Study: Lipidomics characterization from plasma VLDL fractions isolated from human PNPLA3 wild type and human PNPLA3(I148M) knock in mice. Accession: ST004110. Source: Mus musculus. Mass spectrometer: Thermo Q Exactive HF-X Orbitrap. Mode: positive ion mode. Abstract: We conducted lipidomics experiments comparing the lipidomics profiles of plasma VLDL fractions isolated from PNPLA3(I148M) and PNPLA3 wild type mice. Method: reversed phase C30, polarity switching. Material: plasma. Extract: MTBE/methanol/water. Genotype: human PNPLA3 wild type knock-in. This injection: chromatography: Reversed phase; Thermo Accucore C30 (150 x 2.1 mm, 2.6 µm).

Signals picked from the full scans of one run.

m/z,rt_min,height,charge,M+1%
723.5142,17.16,1.2e5,-,-
747.5235,17.19,1.6e5,-,-
207.1492,17.19,1.4e5,-,-
665.5990,17.21,1.3e5,-,-
233.1536,17.21,1.2e5,-,-
787.6677,17.22,3.8e5,1,48
265.1772,17.22,1.2e5,-,-
366.1394,17.22,1.2e5,-,-
240.1809,17.22,1.1e5,-,-
311.1445,17.22,1.1e5,-,-
240.1081,17.22,1.1e5,-,-
222.1347,17.22,1.1e5,-,-
293.1970,17.22,1.1e5,-,-
275.1169,17.24,1.4e5,-,-
716.5526,17.24,1.4e5,-,-
365.1925,17.24,1.3e5,-,-
263.1866,17.24,1.3e5,-,-
364.3054,17.24,1.3e5,-,-
302.2336,17.24,1.2e5,-,-
259.1517,17.24,1.1e5,-,-
294.2276,17.24,1.1e5,-,-
201.1234,17.24,1.1e5,-,-
703.5405,17.24,1.0e5,-,-
242.0347,17.25,1.2e5,-,-
321.2036,17.25,1.2e5,-,-
329.1569,17.25,1.2e5,-,-
210.0984,17.25,1.1e5,-,-
689.6436,17.25,1.1e5,-,-
413.3236,17.25,1.0e5,-,-
453.3982,17.26,1.4e5,-,-
251.2230,17.26,1.2e5,-,-
211.0927,17.28,1.6e5,-,-
235.1915,17.28,1.2e5,-,-
1071.9396,17.28,1.1e5,-,-
726.6121,17.28,1.0e5,-,-
293.1722,17.29,1.6e5,-,-
341.1570,17.29,1.3e5,-,-
270.1559,17.29,1.3e5,-,-
343.2456,17.29,1.2e5,-,-
585.4773,17.29,1.1e5,-,-
305.1570,17.29,1.0e5,-,-
619.5966,17.31,1.6e5,-,-
309.1672,17.31,1.2e5,-,-
392.2878,17.31,1.2e5,-,-
272.9697,17.32,1.3e5,-,-
273.1311,17.32,1.2e5,-,-
229.1913,17.32,1.1e5,-,-
210.1700,17.32,1.1e5,-,-
1000.9024,17.32,1.0e5,-,-
790.5896,17.35,1.3e5,-,-
272.1856,17.35,1.3e5,-,-
267.1931,17.35,1.2e5,-,-
366.1397,17.35,1.2e5,-,-
264.1812,17.35,1.2e5,-,-
216.1456,17.35,1.2e5,-,-
241.1546,17.35,1.1e5,-,-
216.1595,17.37,1.6e5,-,-
295.2492,17.37,1.5e5,-,-
266.1475,17.37,1.3e5,-,-
409.2550,17.37,1.2e5,-,-
456.4201,17.38,1.7e5,-,-
210.1602,17.38,1.6e5,-,-
360.3237,17.38,1.0e5,-,-
337.1379,17.40,1.5e5,-,-
506.5130,17.40,1.4e5,-,-
240.1081,17.40,1.0e5,-,-
212.1757,17.41,1.3e5,-,-
279.1574,17.41,1.1e5,-,-
577.5682,17.43,3.0e5,-,-
373.1832,17.43,1.1e5,-,-
297.1671,17.44,1.7e5,-,-
592.5681,17.44,1.4e5,-,-
315.1225,17.44,1.4e5,-,-
748.5212,17.44,1.3e5,-,-
689.6436,17.45,1.0e5,-,-
615.5806,17.47,2.5e5,-,-
339.1775,17.47,2.2e5,-,-
251.1254,17.47,1.2e5,-,-
293.1968,17.47,1.1e5,-,-
353.1934,17.47,1.0e5,-,-
593.5981,17.48,3.2e5,1,36
313.9962,17.48,1.4e5,-,-
337.1605,17.48,1.4e5,-,-
243.0194,17.48,1.2e5,-,-
381.3406,17.48,1.0e5,-,-
339.2138,17.50,1.7e5,-,-
240.1898,17.50,1.3e5,-,-
353.2295,17.50,1.2e5,-,-
222.1348,17.50,1.2e5,-,-
340.3323,17.50,1.2e5,-,-
751.6339,17.50,1.1e5,-,-
286.2376,17.51,1.3e5,-,-
309.2034,17.53,1.7e5,-,-
267.1930,17.53,1.2e5,-,-
740.5785,17.53,1.2e5,-,-
797.6267,17.54,2.2e5,-,-
261.1962,17.54,1.4e5,-,-
230.1751,17.54,1.3e5,-,-
311.1447,17.54,1.2e5,-,-
366.1392,17.56,1.1e5,-,-
668.6174,17.56,1.1e5,-,-
792.6716,17.57,2.2e5,1,60
740.6405,17.57,1.9e5,-,-
452.3582,17.57,1.6e5,-,-
229.1047,17.57,1.4e5,-,-
414.2698,17.57,1.3e5,-,-
343.2456,17.57,1.3e5,-,-
321.2641,17.57,1.3e5,-,-
790.5894,17.57,1.2e5,-,-
413.3239,17.57,1.1e5,-,-
283.0701,17.57,1.0e5,-,-
214.0499,17.59,2.0e5,-,-
220.9346,17.59,1.3e5,-,-
335.2190,17.59,1.3e5,-,-
277.2020,17.59,1.2e5,-,-
259.1518,17.59,1.0e5,-,-
564.5363,17.60,1.7e5,-,-
745.5964,17.60,1.6e5,-,-
249.1555,17.60,1.4e5,-,-
204.1239,17.60,1.4e5,-,-
279.1574,17.60,1.3e5,-,-
665.5996,17.62,2.0e5,-,-
243.0194,17.62,1.8e5,-,-
275.1170,17.62,1.6e5,-,-
209.1649,17.62,1.5e5,-,-
293.2086,17.62,1.4e5,-,-
242.0348,17.62,1.2e5,-,-
216.1457,17.63,1.3e5,-,-
476.3069,17.63,1.2e5,-,-
919.8807,17.65,1.9e5,-,-
956.8765,17.65,1.7e5,-,-
437.1934,17.66,1.5e5,-,-
557.4461,17.67,1.4e5,-,-
562.5757,17.67,1.0e5,-,-
369.2977,17.69,2.4e5,-,-
770.6895,17.69,1.5e5,-,-
703.5405,17.69,1.4e5,-,-
392.2880,17.69,1.3e5,-,-
271.1765,17.69,1.2e5,-,-
242.1248,17.70,1.1e5,-,-
340.3322,17.72,1.4e5,-,-
430.3642,17.72,1.4e5,-,-
337.1981,17.72,1.3e5,-,-
432.2384,17.72,1.2e5,-,-
329.1569,17.72,1.2e5,-,-
987.8465,17.73,1.6e5,-,-
747.5237,17.73,1.3e5,-,-
286.2376,17.73,1.0e5,-,-
649.6609,17.75,1.5e5,-,-
254.1692,17.75,1.2e5,-,-
407.3349,17.75,1.1e5,-,-
261.2424,17.75,1.0e5,-,-
676.6041,17.76,2.9e5,1,57
230.1751,17.76,1.6e5,-,-
265.1323,17.76,1.3e5,-,-
573.9007,17.78,1.5e5,-,-
210.1700,17.78,1.1e5,-,-
716.5524,17.78,1.1e5,-,-
366.1394,17.79,1.1e5,-,-
536.5231,17.79,1.1e5,-,-
339.2139,17.81,1.2e5,-,-
349.2346,17.81,1.1e5,-,-
221.1011,17.82,1.7e5,-,-
323.1454,17.82,1.6e5,-,-
245.1721,17.82,1.6e5,-,-
419.3152,17.82,1.5e5,-,-
258.1561,17.82,1.5e5,-,-
606.6021,17.82,1.4e5,-,-
315.1224,17.82,1.4e5,-,-
226.0121,17.82,1.1e5,-,-
373.1832,17.82,1.1e5,-,-
311.1447,17.84,1.4e5,-,-
209.1648,17.84,1.3e5,-,-
241.0696,17.84,1.3e5,-,-
211.1441,17.84,1.3e5,-,-
282.1175,17.84,1.2e5,-,-
264.1811,17.84,1.2e5,-,-
327.2018,17.84,1.2e5,-,-
552.4783,17.84,1.2e5,-,-
671.6414,17.84,1.1e5,-,-
670.6335,17.84,1.1e5,-,-
429.3188,17.87,1.5e5,-,-
263.1866,17.87,1.2e5,-,-
217.1197,17.87,1.0e5,-,-
563.5334,17.88,3.9e5,-,-
453.3981,17.88,1.5e5,-,-
240.1899,17.88,1.4e5,-,-
392.2878,17.88,1.3e5,-,-
725.6880,17.88,1.2e5,-,-
212.1757,17.88,1.1e5,-,-
212.1587,17.89,2.5e5,-,-
267.1929,17.89,1.3e5,-,-
283.0700,17.89,1.1e5,-,-
592.5675,17.89,1.1e5,-,-
637.6248,17.91,1.3e5,-,-
506.5130,17.91,1.3e5,-,-
270.1558,17.91,1.3e5,-,-
272.9697,17.91,1.2e5,-,-
1026.9310,17.92,2.0e5,-,-
337.1604,17.92,1.5e5,-,-
